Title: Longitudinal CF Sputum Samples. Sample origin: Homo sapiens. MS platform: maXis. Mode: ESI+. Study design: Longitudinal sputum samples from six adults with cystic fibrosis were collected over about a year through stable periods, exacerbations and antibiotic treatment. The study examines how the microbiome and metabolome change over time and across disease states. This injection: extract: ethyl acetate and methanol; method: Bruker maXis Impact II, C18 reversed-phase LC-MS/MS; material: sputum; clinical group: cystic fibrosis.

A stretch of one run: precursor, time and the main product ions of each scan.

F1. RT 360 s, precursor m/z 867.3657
143.117/5%
176.068/3%
184.070/3%
205.191/4%
233.176/4%
244.146/4%
380.209/3%
424.248/5%
432.245/3%
437.182/5%
453.166/100%
454.168/15%
455.164/4%
456.168/4%
458.214/3%
467.171/3%
588.826/3%
603.536/7%
604.534/10%
605.548/10%
606.560/4%
607.168/4%
638.913/4%
642.424/3%
643.589/3%
656.735/3%
693.337/3%
745.323/3%

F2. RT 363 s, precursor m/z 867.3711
437.194/4%
453.166/100%
454.171/24%
455.171/12%
603.542/3%
604.534/2%
606.556/2%

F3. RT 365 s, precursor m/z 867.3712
453.166/100%
454.169/29%
455.163/11%
456.164/2%
605.538/5%
606.560/3%

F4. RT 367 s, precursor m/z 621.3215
86.093/15%
136.075/100%
137.079/11%
139.059/10%
227.119/11%
243.143/10%
249.160/100%
250.159/14%
256.167/14%
260.112/11%
263.141/13%
277.158/43%
296.945/14%
300.079/11%
307.112/10%
365.144/14%
365.231/10%
402.828/10%
437.193/12%
449.529/12%
493.722/14%
520.507/10%
521.735/10%
523.238/9%
536.262/10%
574.758/10%
606.793/9%
612.325/9%

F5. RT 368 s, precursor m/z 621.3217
115.088/19%
136.074/100%
137.078/16%
243.126/24%
244.129/15%
249.161/35%
249.205/15%
277.153/54%
307.296/14%
337.099/20%
339.281/17%
375.213/14%
392.958/14%
437.195/24%
442.675/15%
486.245/19%
515.246/26%
540.008/23%
550.237/13%
551.301/15%
566.551/18%
575.306/17%
588.249/14%
588.558/18%
592.829/15%
594.290/15%
616.791/25%
617.303/22%

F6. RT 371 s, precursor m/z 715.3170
120.078/11%
136.079/9%
138.133/10%
184.079/13%
249.156/13%
277.153/21%
298.272/17%
313.192/9%
378.287/14%
404.721/9%
463.244/9%
522.694/9%
522.959/9%
527.800/8%
533.443/9%
542.783/10%
577.523/8%
581.431/13%
624.276/10%
634.799/11%
637.994/10%
667.648/8%
669.346/12%
695.707/9%
696.637/12%
708.987/9%
709.638/11%
715.323/100%

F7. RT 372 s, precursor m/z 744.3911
86.100/12%
136.075/35%
184.073/36%
197.170/10%
199.087/8%
242.147/9%
249.163/27%
250.156/11%
277.149/10%
287.133/8%
314.141/10%
339.288/11%
348.188/17%
419.234/12%
437.240/8%
447.262/10%
490.308/8%
569.318/10%
603.532/24%
604.540/11%
605.548/100%
606.545/36%
645.319/10%
669.358/11%
725.898/14%
726.392/10%
738.397/10%
744.395/15%

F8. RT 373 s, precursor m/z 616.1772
84.079/9%
116.917/7%
137.079/6%
146.997/5%
165.085/5%
187.153/5%
243.122/5%
254.128/6%
267.124/5%
274.152/6%
309.097/5%
329.026/5%
337.265/10%
365.287/8%
475.311/5%
477.992/6%
491.975/6%
534.078/5%
547.235/8%
551.287/7%
556.199/5%
557.161/52%
557.488/6%
558.169/31%
564.916/7%
591.218/7%
614.178/11%
616.174/100%

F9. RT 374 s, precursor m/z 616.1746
81.069/4%
99.053/4%
120.086/3%
181.097/3%
229.092/3%
240.125/4%
242.144/4%
259.105/3%
261.041/5%
332.988/3%
337.102/3%
359.984/3%
393.013/3%
402.824/2%
434.194/3%
439.226/3%
440.740/3%
446.217/2%
473.198/3%
489.554/3%
546.912/3%
557.162/29%
558.159/10%
559.169/4%
570.266/3%
582.582/4%
614.172/8%
616.172/100%

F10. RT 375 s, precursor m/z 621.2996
86.098/23%
97.060/23%
119.084/24%
167.998/27%
239.970/18%
254.264/21%
269.937/32%
300.840/19%
312.959/25%
337.274/22%
351.963/34%
361.279/60%
371.957/19%
373.967/27%
393.956/21%
404.855/18%
413.977/26%
414.245/26%
443.038/20%
447.078/19%
456.985/24%
475.999/33%
478.006/33%
482.884/20%
539.994/100%
558.021/33%
559.170/17%
619.184/21%

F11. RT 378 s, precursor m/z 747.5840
136.073/10%
173.037/8%
184.074/100%
185.085/8%
200.137/7%
214.155/11%
215.160/7%
225.164/6%
240.137/9%
262.119/7%
265.252/8%
267.269/10%
308.289/14%
310.211/9%
341.306/11%
355.225/7%
437.188/12%
456.759/11%
465.258/7%
469.229/7%
479.264/6%
556.626/7%
603.538/8%
605.551/80%
606.550/46%
607.559/8%
628.396/7%
705.375/11%

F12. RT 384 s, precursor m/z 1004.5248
136.075/9%
283.126/60%
284.129/15%
288.129/8%
295.110/7%
343.195/12%
361.273/37%
362.271/19%
394.170/9%
396.157/8%
414.169/70%
415.172/11%
502.293/100%
503.294/40%
513.240/30%
514.237/11%
524.272/10%
701.293/10%
702.307/10%
857.416/12%
866.793/11%
867.150/18%
910.156/17%
910.804/26%
964.498/8%
964.832/12%
965.158/17%
965.493/14%

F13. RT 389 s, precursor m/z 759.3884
120.083/6%
146.065/7%
156.108/7%
167.035/7%
184.072/100%
185.076/9%
187.146/23%
188.147/14%
215.135/9%
262.138/7%
274.086/11%
292.100/10%
330.179/7%
343.195/9%
353.188/9%
366.128/7%
417.300/7%
464.854/7%
520.373/6%
565.632/8%
575.530/9%
577.514/73%
578.521/21%
593.566/7%
615.564/8%
649.357/8%
672.777/7%
709.774/6%

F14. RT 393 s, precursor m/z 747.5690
86.100/6%
95.089/6%
120.084/5%
184.072/63%
198.135/6%
237.134/5%
247.243/10%
249.139/5%
249.174/6%
308.296/5%
311.171/5%
326.181/5%
337.283/5%
341.306/5%
366.025/5%
483.191/5%
507.268/5%
519.278/5%
555.824/5%
564.439/5%
568.800/5%
603.534/16%
604.537/10%
605.547/100%
606.551/38%
607.550/18%
660.937/5%
681.078/5%

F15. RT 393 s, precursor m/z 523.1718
87.100/8%
98.984/9%
104.104/12%
117.072/7%
123.041/7%
123.120/7%
125.000/18%
159.127/7%
164.012/11%
184.072/100%
205.100/9%
221.092/6%
234.876/6%
258.162/6%
263.969/6%
264.242/7%
275.142/7%
291.927/8%
293.148/6%
331.172/7%
337.283/9%
339.287/11%
341.301/8%
349.111/7%
437.187/7%
457.161/7%
498.197/6%
523.173/17%

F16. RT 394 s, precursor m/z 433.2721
87.026/7%
116.015/18%
116.052/21%
129.079/10%
144.011/8%
157.019/10%
162.022/27%
184.073/12%
190.960/8%
192.963/8%
202.020/9%
202.126/7%
226.249/19%
239.262/8%
241.198/10%
242.143/7%
246.982/7%
257.967/8%
267.210/7%
269.223/9%
283.922/8%
284.242/100%
285.237/22%
285.276/10%
324.046/8%
370.239/12%
387.264/15%
431.050/8%

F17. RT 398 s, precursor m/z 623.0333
129.101/11%
155.067/11%
199.136/12%
282.281/25%
283.280/19%
310.129/14%
322.271/87%
323.271/29%
333.125/13%
337.102/10%
340.287/14%
342.311/11%
343.309/10%
363.287/18%
425.326/11%
430.762/13%
477.988/15%
539.762/10%
540.003/16%
540.994/10%
542.398/10%
544.070/11%
552.119/9%
568.978/14%
617.241/12%
621.070/12%
621.263/11%
623.033/100%

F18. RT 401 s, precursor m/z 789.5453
106.091/5%
120.085/4%
155.008/5%
163.148/4%
184.074/86%
185.078/4%
230.127/4%
240.147/4%
257.080/4%
270.233/4%
271.126/5%
313.274/5%
324.109/4%
339.285/4%
340.296/6%
341.298/4%
342.303/4%
350.270/9%
352.282/7%
499.274/5%
505.355/4%
518.309/6%
526.813/4%
540.186/4%
601.516/4%
603.535/100%
604.537/39%
605.541/17%

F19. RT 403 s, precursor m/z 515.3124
104.108/36%
187.111/3%
190.962/4%
240.094/5%
241.033/2%
262.080/2%
273.977/3%
313.271/6%
314.269/2%
339.285/2%
389.164/2%
390.983/3%
394.201/2%
426.217/2%
459.247/100%
460.271/4%
475.221/3%
475.783/3%
478.319/4%
485.771/4%
491.182/2%
515.311/17%

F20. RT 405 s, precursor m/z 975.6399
184.081/4%
228.153/4%
230.127/3%
264.255/5%
311.010/4%
329.136/4%
339.295/13%
457.187/4%
477.015/4%
480.310/5%
496.339/100%
497.340/20%
518.258/4%
518.782/4%
582.299/5%
630.616/5%
632.645/6%
667.271/4%
759.116/6%
759.596/4%
845.725/5%
864.549/6%
894.030/4%
894.683/4%
944.899/4%
954.736/4%
954.827/4%
970.547/4%

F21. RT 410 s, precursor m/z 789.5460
123.114/8%
135.120/4%
184.071/63%
185.077/6%
186.081/3%
226.107/4%
243.229/3%
263.238/4%
283.261/3%
302.299/3%
337.274/7%
339.231/3%
341.299/4%
351.274/3%
407.175/6%
421.274/3%
426.163/3%
458.232/3%
520.287/3%
523.752/3%
551.258/3%
601.523/4%
603.534/100%
604.535/37%
605.538/19%
707.724/3%
709.853/3%
786.591/3%

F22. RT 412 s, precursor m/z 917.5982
104.105/3%
136.104/3%
184.070/3%
198.051/3%
253.143/3%
284.293/4%
317.169/3%
339.288/24%
340.293/5%
419.249/4%
420.252/4%
420.286/3%
438.296/38%
439.297/8%
462.301/10%
463.302/5%
480.311/60%
481.307/15%
482.251/13%
482.359/100%
482.437/3%
483.253/4%
483.363/19%
484.356/8%
544.335/6%
655.562/3%
656.580/4%
913.544/3%

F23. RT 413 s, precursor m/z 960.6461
120.086/5%
184.069/4%
256.094/4%
267.275/4%
339.293/4%
366.252/5%
421.265/3%
437.336/4%
438.298/7%
439.298/4%
460.272/5%
480.346/34%
481.347/5%
482.356/9%
491.356/4%
502.327/6%
504.342/13%
505.337/4%
522.353/100%
523.356/26%
524.363/9%
566.148/4%
675.211/5%
721.430/4%
739.694/4%
903.801/4%
913.094/4%
921.598/4%

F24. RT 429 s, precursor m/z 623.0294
84.092/14%
123.073/14%
138.057/11%
159.094/15%
173.086/17%
184.073/70%
243.163/13%
264.278/11%
283.011/18%
284.025/13%
305.213/13%
351.297/16%
357.735/17%
365.204/11%
392.073/15%
392.298/12%
411.267/14%
430.249/25%
437.321/12%
489.030/13%
504.337/14%
516.004/13%
534.200/12%
579.367/14%
588.312/14%
613.269/16%
621.355/17%
623.029/100%

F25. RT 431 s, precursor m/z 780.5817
122.103/10%
183.089/10%
184.072/100%
203.181/9%
205.096/9%
337.275/21%
341.299/12%
361.273/26%
362.266/9%
387.291/13%
388.299/14%
389.302/44%
390.303/10%
391.306/11%
397.293/9%
437.176/10%
480.371/9%
573.815/10%
599.479/9%
605.544/20%
606.550/18%
636.879/11%
639.634/9%
641.574/15%
661.274/10%
675.585/9%
738.733/9%
780.582/12%

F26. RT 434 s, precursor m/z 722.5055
89.062/9%
101.062/7%
124.999/6%
133.084/13%
168.064/6%
178.111/7%
182.122/6%
184.074/100%
185.084/12%
197.138/7%
229.143/6%
236.176/6%
247.212/8%
253.158/7%
283.019/7%
291.228/9%
361.272/14%
456.691/7%
495.344/6%
495.727/6%
503.284/7%
560.525/7%
578.513/6%
623.304/6%
666.479/10%
705.467/7%
719.578/7%
722.513/13%

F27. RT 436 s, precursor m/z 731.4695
86.096/9%
87.057/10%
172.067/8%
175.150/8%
184.072/100%
200.135/17%
211.210/10%
237.121/9%
265.252/7%
268.228/61%
269.228/9%
307.294/11%
337.277/18%
338.276/12%
339.291/23%
340.290/12%
365.308/7%
382.271/70%
382.343/8%
383.268/11%
450.331/36%
467.362/35%
468.361/10%
495.357/16%
496.358/7%
589.548/8%
590.557/9%
728.460/25%

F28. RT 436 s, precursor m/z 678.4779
79.057/5%
89.060/10%
111.083/5%
133.086/16%
147.082/8%
149.094/5%
177.110/5%
184.074/100%
185.079/6%
211.135/4%
219.120/7%
221.140/5%
222.149/5%
247.207/12%
264.265/8%
291.232/24%
307.117/6%
324.299/4%
343.208/5%
410.330/4%
444.723/5%
449.319/4%
495.259/9%
588.767/4%
660.595/4%
661.452/6%
662.453/5%
675.561/5%

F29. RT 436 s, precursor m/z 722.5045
86.112/5%
89.059/5%
121.064/4%
133.085/17%
147.081/5%
177.111/16%
184.072/100%
185.081/8%
186.076/5%
247.206/11%
256.952/4%
273.216/4%
291.234/12%
317.245/5%
347.205/6%
365.177/4%
451.331/4%
541.479/7%
551.507/8%
578.525/5%
579.318/5%
630.763/5%
705.474/4%
705.511/4%
714.301/5%
719.399/4%
720.573/9%
722.508/15%

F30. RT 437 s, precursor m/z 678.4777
121.065/7%
124.997/3%
133.085/24%
163.118/4%
165.092/6%
177.111/14%
184.075/100%
185.079/13%
191.107/4%
222.165/4%
247.206/15%
248.199/6%
279.161/4%
281.172/3%
282.280/4%
290.213/4%
291.230/21%
317.249/4%
495.398/3%
496.243/4%
534.704/5%
559.707/4%
576.089/3%
607.387/5%
639.284/5%
661.453/9%
662.454/5%
678.478/4%
